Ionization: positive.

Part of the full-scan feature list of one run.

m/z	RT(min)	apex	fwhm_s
748.521	11.86	5.1e0	5
142.986	11.86	1.4e1	5
141.971	11.87	7.8e1	9
619.296	11.88	4.0e1	9
156.995	11.88	9.1e0	5
108.958	11.89	8.1e0	6
579.300	11.90	1.0e2	4
139.992	11.90	5.7e1	8
182.977	11.90	4.5e1	4
140.956	11.90	1.4e1	7
102.511	11.90	8.1e0	4
274.872	11.90	5.1e0	5
577.388	11.91	3.2e1	4
651.234	11.91	1.8e1	3
111.523	11.92	4.9e1	13
534.380	11.92	1.6e1	3
195.991	11.92	6.1e0	2
115.968	11.93	3.6e1	15
130.973	11.93	2.9e1	3
518.318	11.93	7.9e0	6
247.228	11.93	6.1e0	4
183.992	11.93	5.1e0	4
522.288	11.94	9.7e1	11
337.277	11.94	9.6e1	3
523.281	11.94	3.4e1	7
114.073	11.94	8.6e0	4
158.000	11.94	5.2e0	4
114.020	11.94	5.1e0	6
107.073	11.94	3.8e0	3
110.018	11.95	3.7e1	10
522.298	11.96	9.5e1	6
100.014	11.96	1.4e1	5
243.889	11.96	1.3e1	4
547.361	11.96	1.2e1	5
117.958	11.96	1.1e1	7
141.990	11.97	3.5e1	5
125.973	11.97	1.9e1	5
153.972	11.97	1.1e1	3
113.968	11.97	5.7e1	28
424.348	11.97	4.2e1	4
269.218	11.97	3.2e1	6
597.308	11.98	4.8e1	7
130.969	11.98	1.7e1	3
520.349	11.98	1.7e1	4
101.071	11.98	1.2e1	6
402.292	11.99	8.1e1	5
143.966	11.99	3.8e1	4
380.319	12.00	5.5e1	4
572.455	12.00	4.9e1	6
441.365	12.00	4.7e1	10
397.352	12.00	3.2e1	5
101.010	12.00	6.1e0	4
529.436	12.01	3.0e1	6
112.521	12.01	2.3e1	6
410.354	12.02	6.2e1	5
169.981	12.02	1.8e1	3
534.378	12.02	1.6e1	4
528.418	12.04	8.4e1	8
158.972	12.04	6.4e1	4
145.957	12.04	1.8e1	5
139.989	12.05	5.9e1	8
352.309	12.05	3.6e1	8
141.003	12.05	2.5e1	4
241.891	12.05	2.0e1	5
111.980	12.05	1.3e1	5
380.325	12.07	5.5e1	3
111.526	12.07	3.8e1	3
533.378	12.08	4.7e1	5
110.021	12.08	4.3e1	14
182.981	12.08	4.2e1	7
124.963	12.08	8.1e0	6
336.284	12.08	8.2e1	8
442.362	12.08	1.4e1	3
595.270	12.08	1.1e1	4
114.018	12.09	8.7e0	6
547.452	12.09	5.1e0	4
410.362	12.10	7.5e1	3
397.326	12.10	1.9e1	5
403.302	12.11	1.3e1	4
156.996	12.11	1.2e1	5
108.021	12.11	5.1e0	5
366.333	12.12	6.6e1	5
117.957	12.12	7.1e0	5
459.341	12.13	5.1e1	5
359.281	12.13	1.0e1	6
100.012	12.13	1.8e1	2
508.279	12.13	1.2e1	5
371.285	12.14	1.1e2	6
139.994	12.14	6.8e1	10
423.340	12.14	6.1e1	3
518.334	12.14	4.4e1	7
372.295	12.14	3.0e1	5
261.231	12.14	2.5e1	6
161.100	12.14	7.1e0	6
141.966	12.15	6.6e1	7
111.524	12.15	4.3e1	7
397.344	12.15	2.3e1	5
243.892	12.15	1.2e1	7
130.968	12.16	1.8e1	6
381.351	12.16	1.3e1	3
101.071	12.16	1.1e1	6
184.989	12.17	4.1e1	4
124.966	12.17	6.1e0	5
158.014	12.17	6.1e0	6
455.279	12.18	6.7e1	3
126.980	12.18	1.5e1	5
371.290	12.19	1.0e2	2
507.282	12.19	3.1e1	5
101.007	12.19	6.9e0	6
415.308	12.19	9.4e1	6
143.003	12.19	1.4e1	4
327.258	12.20	6.9e1	5
519.359	12.20	1.7e1	6
361.241	12.20	1.2e1	5
114.025	12.20	7.1e0	3
523.356	12.21	5.8e1	3
111.519	12.21	4.0e1	10
115.970	12.21	3.1e1	6
529.257	12.22	2.7e1	8
143.964	12.23	4.5e1	5
110.019	12.23	3.7e1	3
130.973	12.24	1.8e1	3
138.992	12.24	1.1e1	4
113.966	12.25	4.6e1	7
117.966	12.25	1.3e1	5
139.989	12.26	6.0e1	5
184.994	12.26	5.8e1	12
349.300	12.27	3.1e1	4
427.305	12.27	1.1e1	6
169.975	12.27	8.1e0	4
245.892	12.28	9.1e0	5
126.979	12.28	8.1e0	4
145.955	12.29	1.8e1	4
243.904	12.29	1.6e1	3
111.980	12.30	1.2e1	4
179.011	12.30	9.1e0	5
100.014	12.31	1.7e1	4
124.962	12.31	1.1e1	4
115.965	12.33	2.7e1	6
184.990	12.34	4.9e1	8
143.966	12.34	4.4e1	7
151.986	12.35	1.2e1	8
139.025	12.35	6.1e0	3
100.009	12.35	1.4e1	5
624.333	12.35	3.0e0	4
284.919	12.36	9.3e0	5
186.975	12.37	4.5e1	4
110.019	12.37	4.0e1	13
349.297	12.37	1.6e1	4
579.299	12.38	6.1e1	11
145.962	12.39	2.0e1	5
101.014	12.39	7.1e0	5
113.968	12.40	5.0e1	6
126.983	12.40	1.0e1	4
389.803	12.40	6.5e0	4
115.969	12.41	3.4e1	3
651.276	12.41	5.1e0	5
369.164	12.41	3.0e0	5
165.990	12.41	2.9e1	4
127.974	12.44	1.1e1	5
115.966	12.45	2.6e1	5
145.956	12.45	2.2e1	5
138.972	12.45	1.2e1	4
101.008	12.45	7.1e0	4
158.967	12.46	4.8e1	5
100.016	12.46	1.8e1	6
108.021	12.46	7.1e0	3
105.962	12.46	6.1e0	4
178.994	12.46	1.6e1	6
187.975	12.46	3.3e0	5
258.925	12.47	8.1e0	3
128.956	12.48	3.3e1	12
517.376	12.49	3.1e1	3
263.246	12.49	1.1e1	2
141.001	12.51	3.8e1	9
335.270	12.51	3.8e1	5
142.987	12.51	1.7e1	5
223.988	12.52	2.4e1	6
101.074	12.52	1.4e1	7
102.086	12.52	6.1e0	8
550.470	12.52	4.5e0	5
112.516	12.52	3.0e1	3
620.364	12.52	7.6e0	5
523.361	12.53	6.5e1	8
517.390	12.53	3.9e1	5
512.408	12.53	3.6e1	4
145.954	12.53	2.4e1	5
125.960	12.53	1.3e1	4
143.966	12.54	5.6e1	9
579.299	12.54	5.4e1	8
141.980	12.54	5.1e1	5
301.149	12.55	3.5e1	10
108.959	12.55	8.1e0	4
158.970	12.56	6.6e1	4
115.970	12.56	3.1e1	5
274.879	12.56	7.1e0	4
113.968	12.57	4.8e1	9
124.970	12.57	9.1e0	7
158.962	12.58	4.7e1	3
165.989	12.58	2.3e1	3
